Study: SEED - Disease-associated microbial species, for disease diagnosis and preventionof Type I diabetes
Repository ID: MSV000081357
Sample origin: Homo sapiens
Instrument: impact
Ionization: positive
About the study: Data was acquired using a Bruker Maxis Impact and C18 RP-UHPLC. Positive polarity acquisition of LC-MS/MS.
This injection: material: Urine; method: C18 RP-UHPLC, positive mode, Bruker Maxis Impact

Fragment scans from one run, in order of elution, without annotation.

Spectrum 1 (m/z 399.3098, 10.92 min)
mz: 90.9792,129.9882,396.4584,397.2906,397.3315,397.4645,399.3099
INTENSITY: 0.05,0.13,0.25,0.04,0.03,0.12,1.00

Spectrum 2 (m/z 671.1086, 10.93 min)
mz: 158.9637,226.9531,265.9639,647.4351,648.1105,648.3696,648.4458,648.7797,649.1099,649.4488
INTENSITY: 0.04,0.10,0.06,0.04,0.94,0.05,1.00,0.74,0.27,0.09

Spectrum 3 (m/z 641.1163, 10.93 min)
mz: 317.1737,380.2469,438.2944,447.2963,638.0940,638.4325,638.7620,638.9554,639.0978,639.4433
INTENSITY: 0.52,0.24,0.17,0.16,0.86,1.00,0.55,0.19,0.21,0.22

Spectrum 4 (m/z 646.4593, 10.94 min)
mz: 317.1734,337.1042,389.2534,409.2732,438.2824,467.3104,496.3296,505.3358,643.4935,644.4956
INTENSITY: 0.97,1.00,0.18,0.19,0.22,0.20,0.18,0.18,0.56,0.24

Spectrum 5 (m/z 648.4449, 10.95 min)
mz: 337.1054,338.1078,447.2908,645.4994,648.4445
INTENSITY: 0.05,0.01,0.01,0.01,1.00

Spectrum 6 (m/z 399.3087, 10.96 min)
mz: 90.9772,129.9882,396.4552,397.2918,397.4614,399.3092
INTENSITY: 0.03,0.09,0.19,0.04,0.10,1.00

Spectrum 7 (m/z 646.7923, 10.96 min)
mz: 317.1718,337.1050,380.2470,438.2895,447.2919,467.3079,505.3361,563.3789,643.4926,644.4893
INTENSITY: 0.37,1.00,0.17,0.23,0.21,0.24,0.20,0.17,0.26,0.24

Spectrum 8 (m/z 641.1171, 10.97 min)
mz: 317.1732,380.2505,409.2672,438.2918,447.2949,467.3131,638.0916,638.4315,638.7661,638.9508
INTENSITY: 0.57,0.27,0.23,0.35,0.25,0.35,0.74,1.00,0.55,0.25

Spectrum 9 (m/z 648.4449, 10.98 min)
mz: 337.1062,648.4446
INTENSITY: 0.02,1.00

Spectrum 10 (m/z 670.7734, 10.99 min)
mz: 158.9666,226.9521,265.9631,648.1108,648.4445,648.7781,649.1129,649.4513,649.7819,667.4673
INTENSITY: 0.02,0.03,0.02,0.89,1.00,0.70,0.28,0.09,0.04,0.02

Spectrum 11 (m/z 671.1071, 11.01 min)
mz: 158.9656,226.9523,265.9639,648.1097,648.2887,648.4456,648.7780,649.1135,649.4500,649.7823
INTENSITY: 0.02,0.04,0.02,0.91,0.02,1.00,0.73,0.32,0.12,0.03

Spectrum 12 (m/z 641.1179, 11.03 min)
mz: 380.2489,389.2510,409.2693,438.2903,447.2950,467.3125,638.0930,638.4470,638.9535,639.4487
INTENSITY: 0.54,0.52,0.57,0.56,0.64,0.51,0.41,1.00,0.69,0.36

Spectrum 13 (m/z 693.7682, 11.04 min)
mz: 158.9637,216.9256,226.9519,648.1102,648.4445,648.7765,649.1146,691.4675,691.8002,692.1349
INTENSITY: 0.11,0.17,0.30,1.00,0.95,0.61,0.33,0.47,0.40,0.27

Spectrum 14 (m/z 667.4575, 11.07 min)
mz: 158.9658,226.9518,648.1090,648.4460,648.7786,649.1148,649.4497,664.4706,665.4600,667.4593
INTENSITY: 0.04,0.09,0.98,1.00,0.57,0.24,0.07,0.04,0.03,0.25

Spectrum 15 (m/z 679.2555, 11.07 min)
mz: 226.9508,337.1053,338.1068,365.1360,366.1413,648.1097,648.4440,648.7695,649.1107,677.4793
INTENSITY: 0.09,0.47,0.12,1.00,0.19,0.16,0.18,0.05,0.05,0.06

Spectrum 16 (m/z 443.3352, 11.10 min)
mz: 90.9781,179.0695,259.0359,333.1071,343.1640,389.1729,443.3361
INTENSITY: 0.03,0.04,0.03,0.03,0.03,0.05,1.00

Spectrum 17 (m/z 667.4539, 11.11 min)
mz: 158.9648,226.9530,648.1097,648.4443,648.7784,649.1142,649.4461,664.4724,665.4699,667.4560
INTENSITY: 0.05,0.09,1.00,0.98,0.52,0.18,0.05,0.07,0.03,0.83

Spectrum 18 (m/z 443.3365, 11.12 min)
mz: 129.9886,179.0682,315.0946,389.1713,441.3233,443.3352
INTENSITY: 0.05,0.03,0.04,0.04,0.07,1.00

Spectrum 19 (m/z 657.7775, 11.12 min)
mz: 117.0910,226.9512,317.1732,318.1777,345.2072,373.2370,654.5373,655.5010,655.5406,657.7775
INTENSITY: 0.09,0.13,1.00,0.23,0.09,0.10,0.11,0.09,0.09,0.81

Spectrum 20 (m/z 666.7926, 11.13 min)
mz: 158.9642,226.9505,648.1077,648.4434,648.7776,649.1121,649.4450,663.4648,664.4709,666.7870
INTENSITY: 0.06,0.16,0.84,1.00,0.31,0.12,0.04,0.15,0.10,0.27

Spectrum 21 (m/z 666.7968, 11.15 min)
mz: 90.9778,158.9650,226.9503,648.1115,648.4449,648.7805,649.1134,663.4689,664.4734,664.5666
INTENSITY: 0.05,0.11,0.23,0.88,1.00,0.47,0.17,0.34,0.18,0.05

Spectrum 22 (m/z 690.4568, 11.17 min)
mz: 216.9225,226.9510,648.4406,666.7897,667.4574,667.7919,668.1274,668.4612,668.8023,687.5223
INTENSITY: 0.08,0.21,0.08,0.08,0.97,1.00,0.75,0.29,0.11,0.08

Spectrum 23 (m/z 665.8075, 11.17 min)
mz: 90.9772,158.9642,226.9526,438.2888,467.3079,648.1085,648.4434,648.7790,662.5133,663.4664
INTENSITY: 0.10,0.22,0.64,0.10,0.09,0.91,0.60,0.13,0.09,1.00

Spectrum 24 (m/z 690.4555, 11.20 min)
mz: 216.9239,226.9514,666.7822,667.4578,667.7922,668.1273,668.4594,668.7947,669.1292,687.5194
INTENSITY: 0.05,0.08,0.05,0.96,1.00,0.66,0.32,0.12,0.04,0.06

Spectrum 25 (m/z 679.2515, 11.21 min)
mz: 90.9791,226.9522,337.1060,338.1090,365.1374,366.1397,657.4360,657.7803,676.4971,677.4844
INTENSITY: 0.03,0.04,0.39,0.06,1.00,0.23,0.03,0.07,0.06,0.05

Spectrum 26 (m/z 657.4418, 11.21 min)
mz: 317.1731,371.2445,409.2647,409.7737,447.2925,467.3129,496.3314,496.8372,654.5427,657.4409
INTENSITY: 1.00,0.14,0.14,0.15,0.15,0.15,0.19,0.14,0.17,0.96

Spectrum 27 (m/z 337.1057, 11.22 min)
mz: 335.1815,337.1048
INTENSITY: 0.10,1.00

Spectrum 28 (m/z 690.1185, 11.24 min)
mz: 226.9548,667.1179,667.4570,667.7926,668.1271,668.4592,668.7972,669.1409,687.5310,688.5192
INTENSITY: 0.03,0.03,0.76,1.00,0.66,0.32,0.08,0.04,0.03,0.02

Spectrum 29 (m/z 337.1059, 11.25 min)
mz: 335.1806,335.2184,337.1051
INTENSITY: 0.11,0.04,1.00

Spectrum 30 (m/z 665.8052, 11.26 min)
mz: 226.9526,389.2506,409.2694,438.2910,438.7943,447.2916,496.3335,505.3365,621.4092,663.4662
INTENSITY: 0.50,0.33,0.37,0.43,0.23,0.25,0.35,0.33,0.26,1.00

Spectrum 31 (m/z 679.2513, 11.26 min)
mz: 337.1058,338.1100,365.1370,366.1402,419.2552,675.5052,676.4934,676.7853,677.1178,677.4679
INTENSITY: 0.50,0.08,1.00,0.23,0.04,0.05,0.08,0.04,0.03,0.05

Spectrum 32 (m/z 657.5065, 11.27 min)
mz: 317.1737,318.1757,389.2544,409.2688,409.7700,438.2924,467.3089,496.3320,525.3528,657.5054
INTENSITY: 1.00,0.19,0.17,0.29,0.14,0.26,0.18,0.21,0.15,0.52

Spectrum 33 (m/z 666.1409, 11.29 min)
mz: 226.9550,389.2500,409.2682,447.2934,496.3357,505.3376,563.3767,621.4200,663.4648,664.4687
INTENSITY: 0.38,0.29,0.28,0.30,0.31,0.38,0.25,0.31,1.00,0.60

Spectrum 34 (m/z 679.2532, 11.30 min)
mz: 337.1054,338.1089,365.1371,366.1410,505.3313,676.5019,676.7841,677.1281,677.4525,677.4944
INTENSITY: 0.44,0.09,1.00,0.21,0.04,0.10,0.06,0.07,0.06,0.04

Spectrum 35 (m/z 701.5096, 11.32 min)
mz: 158.9648,226.9517,294.9411,362.9264,419.2563,420.2587,667.4644,667.7963,699.5355,701.5112
INTENSITY: 0.17,0.73,0.07,0.06,0.25,0.06,0.11,0.09,0.05,1.00

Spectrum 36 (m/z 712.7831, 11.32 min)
mz: 401.2309,667.4619,667.7908,668.1265,668.4615,668.7982,709.4874,709.7370,710.8107,711.1510
INTENSITY: 0.18,0.78,1.00,0.68,0.30,0.11,0.07,0.13,0.25,0.27

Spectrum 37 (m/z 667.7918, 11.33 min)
mz: 667.1049,667.4571,667.6027,667.7917,668.1260
INTENSITY: 0.01,0.86,0.01,1.00,0.67

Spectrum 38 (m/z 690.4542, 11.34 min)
mz: 667.4573,667.7918,668.1258,668.4598,668.7952,686.4428,686.8006,687.1381,687.4421,688.4476
INTENSITY: 0.91,1.00,0.62,0.33,0.10,0.07,0.04,0.08,0.45,0.08

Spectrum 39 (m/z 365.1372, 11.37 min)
mz: 90.9781,158.9650,226.9520,243.0976,365.1369
INTENSITY: 1.00,0.83,0.32,0.07,0.98

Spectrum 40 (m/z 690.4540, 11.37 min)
mz: 667.4566,667.7921,668.1259,668.4604,668.7950,686.4387,686.8041,687.1378,687.4445,688.4461
INTENSITY: 0.90,1.00,0.67,0.34,0.12,0.07,0.10,0.14,0.50,0.08

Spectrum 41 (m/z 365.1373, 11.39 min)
mz: 90.9773,158.9648,226.9497,365.1372
INTENSITY: 0.82,0.55,0.23,1.00

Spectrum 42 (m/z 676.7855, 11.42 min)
mz: 129.9892,158.9658,226.9530,265.9627,337.1033,338.1083,365.1372,366.1420,673.5369,676.7889
INTENSITY: 0.12,0.17,0.22,0.25,0.45,0.09,1.00,0.14,0.11,0.38

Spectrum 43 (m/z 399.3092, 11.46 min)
mz: 129.9897,226.9514,396.4555,397.4576,399.3086
INTENSITY: 0.17,0.03,0.10,0.06,1.00

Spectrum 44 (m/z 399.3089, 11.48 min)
mz: 90.9780,129.9899,396.4581,397.2891,397.4607,399.3080
INTENSITY: 0.02,0.10,0.10,0.04,0.04,1.00

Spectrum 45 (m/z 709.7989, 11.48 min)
mz: 365.1360,366.1375,667.4563,667.7910,686.8045,687.1378,687.4725,687.8102,688.1385,707.4891
INTENSITY: 0.28,0.08,0.09,0.08,0.72,1.00,0.61,0.29,0.14,0.15

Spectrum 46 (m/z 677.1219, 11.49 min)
mz: 129.9881,158.9641,226.9508,265.9634,337.1042,338.1081,365.1371,366.1397,467.3104,677.1249
INTENSITY: 0.10,0.07,0.18,0.10,0.52,0.14,1.00,0.16,0.06,0.39

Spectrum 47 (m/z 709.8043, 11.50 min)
mz: 365.1374,366.1399,667.4538,667.7933,686.8055,687.1403,687.4743,687.8087,688.1420,707.4927
INTENSITY: 0.28,0.07,0.05,0.09,0.90,1.00,0.67,0.29,0.13,0.10

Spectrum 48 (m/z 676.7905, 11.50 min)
mz: 129.9890,158.9653,226.9520,265.9624,337.1058,365.1373,366.1419,380.2459,409.2690,676.7878
INTENSITY: 0.12,0.08,0.17,0.16,0.47,1.00,0.19,0.06,0.08,0.27

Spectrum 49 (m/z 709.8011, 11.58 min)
mz: 365.1385,366.1423,641.5089,686.8041,687.1395,687.4731,687.8093,688.1418,688.4753,707.4893
INTENSITY: 0.11,0.03,0.05,0.95,1.00,0.72,0.33,0.16,0.03,0.07

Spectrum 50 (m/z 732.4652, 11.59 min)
mz: 226.9524,686.8021,687.1385,687.4738,687.8058,688.1387,729.5298,730.1583,730.4954,730.8280
INTENSITY: 0.37,0.96,1.00,0.76,0.37,0.08,0.08,0.23,0.27,0.25

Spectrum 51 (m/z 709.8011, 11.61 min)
mz: 365.1365,641.5115,686.8045,687.1380,687.4730,687.8079,688.1401,688.4854,706.4818,707.4889
INTENSITY: 0.08,0.03,0.88,1.00,0.70,0.31,0.13,0.03,0.02,0.04

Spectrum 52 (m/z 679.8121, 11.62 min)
mz: 337.1060,338.1098,365.1366,366.1415,380.2464,409.2680,438.2880,467.3100,496.3264,505.3300
INTENSITY: 0.42,0.14,1.00,0.24,0.12,0.13,0.14,0.12,0.09,0.09

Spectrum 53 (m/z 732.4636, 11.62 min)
mz: 226.9534,686.8027,687.1392,687.4731,687.8059,688.1354,729.5447,730.1565,730.4934,730.8297
INTENSITY: 0.20,0.89,1.00,0.64,0.30,0.09,0.07,0.18,0.29,0.20

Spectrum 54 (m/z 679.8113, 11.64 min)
mz: 337.1059,365.1368,366.1407,380.2504,389.2533,409.2682,438.2891,447.2930,467.3097,496.3289
INTENSITY: 0.49,1.00,0.26,0.12,0.13,0.18,0.23,0.13,0.14,0.16

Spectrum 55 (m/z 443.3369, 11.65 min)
mz: 259.0364,315.0991,337.1031,389.1660,441.3205,443.3359
INTENSITY: 0.04,0.07,0.07,0.05,0.05,1.00

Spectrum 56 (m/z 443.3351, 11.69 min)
mz: 129.9884,179.0697,259.0320,315.0992,389.1720,441.3182,443.3356
INTENSITY: 0.07,0.06,0.03,0.06,0.10,0.03,1.00

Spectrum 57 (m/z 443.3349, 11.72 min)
mz: 90.9786,129.9893,158.9646,179.0654,333.1111,337.1075,441.3217,443.3346
INTENSITY: 0.05,0.05,0.04,0.04,0.05,0.04,0.05,1.00

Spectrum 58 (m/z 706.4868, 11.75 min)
mz: 158.9648,226.9520,365.1360,641.5131,686.8036,687.1385,687.4726,687.8074,688.1434,706.4853
INTENSITY: 0.09,0.33,0.13,0.04,0.97,1.00,0.57,0.25,0.08,0.79

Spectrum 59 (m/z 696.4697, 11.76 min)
mz: 158.9651,218.9199,226.9529,233.0725,438.2836,629.4520,630.4557,692.9879,693.4838,696.4709
INTENSITY: 0.12,0.06,0.28,0.15,0.08,0.15,0.09,0.10,0.09,1.00

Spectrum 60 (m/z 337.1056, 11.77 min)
mz: 335.1829,337.1046
INTENSITY: 0.13,1.00

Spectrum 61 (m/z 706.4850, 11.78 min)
mz: 158.9656,226.9517,362.9275,365.1375,686.8058,687.1407,687.4746,687.8088,688.1447,706.4869
INTENSITY: 0.06,0.22,0.02,0.09,0.59,0.58,0.31,0.13,0.06,1.00

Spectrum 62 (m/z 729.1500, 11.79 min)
mz: 226.9511,686.8055,687.1399,687.4713,706.1534,706.4874,706.8208,707.1589,725.5940,726.5967
INTENSITY: 0.18,0.48,0.43,0.26,1.00,0.93,0.88,0.33,0.63,0.51

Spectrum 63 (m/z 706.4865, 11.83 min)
mz: 90.9776,158.9649,226.9519,365.1361,686.8040,687.1393,687.4743,687.8063,688.1387,706.4860
INTENSITY: 0.01,0.03,0.11,0.03,0.13,0.12,0.08,0.03,0.01,1.00

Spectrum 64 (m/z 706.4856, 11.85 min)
mz: 158.9655,226.9530,362.9280,365.1368,366.1418,686.8035,687.1401,687.4760,687.8104,706.4863
INTENSITY: 0.02,0.08,0.01,0.03,0.01,0.05,0.06,0.03,0.01,1.00

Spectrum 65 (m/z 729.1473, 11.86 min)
mz: 687.1359,706.1505,706.4844,706.8196,707.1528,707.4885,707.8211,725.5908,726.5916,727.5939
INTENSITY: 0.04,0.93,1.00,0.66,0.31,0.12,0.05,0.19,0.15,0.06

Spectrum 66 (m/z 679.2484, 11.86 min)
mz: 158.9662,226.9538,265.9598,337.1050,338.1093,365.1370,366.1391,438.7890,677.4794,677.5510
INTENSITY: 0.04,0.08,0.05,0.49,0.13,1.00,0.22,0.04,0.03,0.05

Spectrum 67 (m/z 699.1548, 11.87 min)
mz: 158.9646,226.9525,362.9257,695.4786,695.7314,695.9781,696.1298,696.4729,696.8036,697.1398
INTENSITY: 0.21,1.00,0.20,0.19,0.16,0.08,0.20,0.15,0.10,0.10

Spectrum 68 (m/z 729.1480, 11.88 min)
mz: 226.9501,706.1511,706.4850,706.8200,707.1533,707.4891,707.8195,725.5882,726.5888,727.5999
INTENSITY: 0.04,0.84,1.00,0.65,0.32,0.15,0.03,0.13,0.10,0.03

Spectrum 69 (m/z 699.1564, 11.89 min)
mz: 90.9770,158.9648,226.9520,362.9279,409.2670,695.4828,695.7296,695.9830,696.1340,696.4745
INTENSITY: 0.08,0.22,1.00,0.13,0.08,0.07,0.08,0.09,0.11,0.12

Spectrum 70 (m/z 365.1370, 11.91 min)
mz: 90.9777,158.9657,226.9512,243.1023,363.2137,365.1372
INTENSITY: 0.77,0.60,0.20,0.07,0.05,1.00

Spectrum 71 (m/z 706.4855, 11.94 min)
mz: 158.9649,226.9525,365.1361,686.8080,706.4859
INTENSITY: 0.01,0.03,0.01,0.01,1.00

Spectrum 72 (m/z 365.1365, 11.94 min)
mz: 90.9779,158.9651,163.0756,226.9517,243.0989,365.1379
INTENSITY: 1.00,0.71,0.03,0.20,0.07,0.97

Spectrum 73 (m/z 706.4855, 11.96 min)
mz: 158.9651,226.9518,365.1355,706.4855
INTENSITY: 0.01,0.03,0.01,1.00

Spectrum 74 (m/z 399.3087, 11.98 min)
mz: 86.0005,90.9781,129.9888,158.9639,397.2914,399.3095
INTENSITY: 0.03,0.06,0.23,0.03,0.03,1.00

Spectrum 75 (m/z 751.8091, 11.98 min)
mz: 226.9508,703.5253,704.5291,706.1517,706.4860,706.8218,707.1522,749.5025,749.8429,750.1761
INTENSITY: 0.15,0.37,0.23,0.79,1.00,0.80,0.29,0.20,0.19,0.13

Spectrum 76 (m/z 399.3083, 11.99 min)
mz: 90.9783,129.9886,397.4627,399.3091
INTENSITY: 0.06,0.12,0.03,1.00

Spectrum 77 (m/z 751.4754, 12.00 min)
mz: 226.9509,703.5229,704.5284,706.1509,706.4872,706.8198,707.1541,707.4980,749.5059,749.8416
INTENSITY: 0.09,0.59,0.26,0.97,1.00,0.83,0.33,0.16,0.21,0.28

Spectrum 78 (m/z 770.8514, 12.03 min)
mz: 90.9777,158.9649,226.9519,362.9282,430.9136,703.5229,704.5341,706.1548,706.4837,706.8220
INTENSITY: 0.05,0.18,1.00,0.21,0.15,0.26,0.13,0.07,0.08,0.08

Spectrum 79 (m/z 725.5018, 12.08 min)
mz: 226.9498,706.0140,706.1511,706.2429,706.4864,706.8215,707.1532,707.4887,707.8278,725.4974
INTENSITY: 0.03,0.02,0.95,0.02,1.00,0.58,0.26,0.08,0.02,0.20

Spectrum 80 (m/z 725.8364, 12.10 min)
mz: 158.9641,226.9525,706.1524,706.2631,706.3483,706.4869,706.8209,707.1540,707.4916,725.8331
INTENSITY: 0.04,0.02,0.98,0.02,0.03,1.00,0.63,0.24,0.08,0.26

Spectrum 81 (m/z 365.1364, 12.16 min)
mz: 90.9780,158.9646,226.9525,243.1028,365.1348
INTENSITY: 1.00,0.72,0.25,0.03,0.39

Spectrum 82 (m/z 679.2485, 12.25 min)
mz: 90.9785,158.9698,220.9368,300.9189,337.1054,338.1072,350.8914,365.1369,366.1387,367.1451
INTENSITY: 0.04,0.03,0.07,0.06,0.44,0.10,0.10,1.00,0.27,0.03
